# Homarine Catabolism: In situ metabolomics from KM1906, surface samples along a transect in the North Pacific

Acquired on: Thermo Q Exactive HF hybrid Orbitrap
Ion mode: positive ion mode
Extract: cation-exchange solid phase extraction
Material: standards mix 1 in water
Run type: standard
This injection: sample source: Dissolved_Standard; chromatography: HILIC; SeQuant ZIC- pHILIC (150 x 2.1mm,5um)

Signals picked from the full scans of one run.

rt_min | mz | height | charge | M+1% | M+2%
19.22 | 137.046 | 3.1e4 | - | - | -
19.24 | 227.265 | 2.5e4 | - | - | -
19.24 | 184.995 | 2.5e4 | - | - | -
19.25 | 147.081 | 2.7e4 | - | - | -
19.27 | 158.096 | 2.6e4 | - | - | -
19.27 | 113.071 | 2.5e4 | - | - | -
19.28 | 178.123 | 2.6e4 | - | - | -
19.31 | 77.039 | 4.4e4 | - | - | -
19.31 | 182.980 | 2.4e4 | - | - | -
19.33 | 195.121 | 2.9e4 | - | - | -
19.34 | 96.053 | 3.1e4 | - | - | -
19.34 | 113.097 | 2.5e4 | - | - | -
19.37 | 142.086 | 2.7e4 | - | - | -
19.39 | 279.232 | 2.8e4 | - | - | -
19.39 | 196.995 | 2.8e4 | - | - | -
19.39 | 156.949 | 2.4e4 | - | - | -
19.40 | 136.112 | 3.1e4 | - | - | -
19.42 | 165.164 | 2.7e4 | - | - | -
19.42 | 85.077 | 2.5e4 | - | - | -
19.47 | 164.921 | 2.8e4 | - | - | -
19.47 | 478.865 | 2.6e4 | - | - | -
19.48 | 60.058 | 6.9e4 | - | - | -
19.51 | 239.237 | 3.7e4 | - | - | -
19.51 | 154.086 | 3.6e4 | - | - | -
19.51 | 392.960 | 2.9e4 | - | - | -
19.51 | 466.229 | 2.6e4 | - | - | -
19.53 | 299.295 | 2.4e4 | - | - | -
19.56 | 253.141 | 3.2e4 | - | - | -
19.56 | 198.149 | 2.7e4 | - | - | -
19.56 | 223.170 | 2.7e4 | - | - | -
19.56 | 85.077 | 2.5e4 | - | - | -
19.59 | 209.190 | 3.0e4 | - | - | -
19.59 | 140.032 | 2.4e4 | - | - | -
19.60 | 60.058 | 5.9e4 | - | - | -
19.60 | 89.060 | 2.6e4 | - | - | -
19.60 | 141.051 | 2.4e4 | - | - | -
19.62 | 113.096 | 3.0e4 | - | - | -
19.65 | 325.310 | 2.7e4 | - | - | -
19.66 | 191.968 | 2.6e4 | - | - | -
19.70 | 280.984 | 3.0e4 | - | - | -
19.70 | 360.181 | 2.6e4 | - | - | -
19.70 | 300.885 | 2.6e4 | - | - | -
19.70 | 211.133 | 2.6e4 | - | - | -
19.73 | 229.180 | 2.4e4 | - | - | -
19.73 | 83.086 | 2.4e4 | - | - | -
19.74 | 85.052 | 6.2e4 | - | - | -
19.74 | 138.055 | 2.7e4 | - | - | -
19.74 | 362.929 | 2.4e4 | - | - | -
19.76 | 96.056 | 6.7e4 | - | - | -
19.76 | 213.160 | 2.9e4 | - | - | -
19.76 | 186.185 | 2.4e4 | - | - | -
19.77 | 288.253 | 3.1e4 | - | - | -
19.77 | 241.155 | 2.8e4 | - | - | -
19.77 | 227.264 | 2.4e4 | - | - | -
19.79 | 149.014 | 2.7e4 | - | - | -
19.79 | 227.183 | 2.7e4 | - | - | -
19.79 | 99.067 | 2.4e4 | - | - | -
19.82 | 401.887 | 3.2e4 | - | - | -
19.82 | 183.174 | 3.1e4 | - | - | -
19.83 | 86.097 | 3.3e4 | - | - | -
19.83 | 111.067 | 3.2e4 | - | - | -
19.83 | 224.100 | 3.0e4 | - | - | -
19.83 | 180.102 | 2.7e4 | - | - | -
19.83 | 140.082 | 2.7e4 | - | - | -
19.83 | 122.072 | 2.6e4 | - | - | -
19.85 | 60.058 | 7.7e4 | - | - | -
19.85 | 280.163 | 2.8e4 | - | - | -
19.85 | 193.159 | 2.7e4 | - | - | -
19.85 | 114.067 | 2.7e4 | - | - | -
19.85 | 178.123 | 2.5e4 | - | - | -
19.85 | 110.060 | 2.5e4 | - | - | -
19.85 | 262.888 | 2.4e4 | - | - | -
19.86 | 142.061 | 2.8e4 | - | - | -
19.86 | 137.046 | 2.8e4 | - | - | -
19.86 | 131.118 | 2.7e4 | - | - | -
19.86 | 175.054 | 2.7e4 | - | - | -
19.86 | 108.045 | 2.7e4 | - | - | -
19.86 | 164.921 | 2.5e4 | - | - | -
19.86 | 360.181 | 2.4e4 | - | - | -
19.86 | 197.117 | 2.4e4 | - | - | -
19.88 | 230.175 | 2.9e4 | - | - | -
19.88 | 390.965 | 2.9e4 | - | - | -
19.88 | 119.086 | 2.5e4 | - | - | -
19.89 | 117.103 | 2.8e4 | - | - | -
19.89 | 183.063 | 2.5e4 | - | - | -
19.91 | 96.081 | 3.1e4 | - | - | -
19.91 | 147.077 | 2.8e4 | - | - | -
19.91 | 103.087 | 2.5e4 | - | - | -
19.91 | 227.183 | 2.5e4 | - | - | -
19.91 | 335.945 | 2.5e4 | - | - | -
19.91 | 187.097 | 2.4e4 | - | - | -
19.92 | 77.039 | 6.4e4 | - | - | -
19.92 | 111.044 | 2.8e4 | - | - | -
19.92 | 142.086 | 2.6e4 | - | - | -
19.92 | 98.061 | 2.5e4 | - | - | -
19.92 | 136.112 | 2.5e4 | - | - | -
19.92 | 125.060 | 2.4e4 | - | - | -
19.92 | 234.186 | 2.4e4 | - | - | -
19.96 | 166.086 | 2.9e4 | - | - | -
19.96 | 154.986 | 2.8e4 | - | - | -
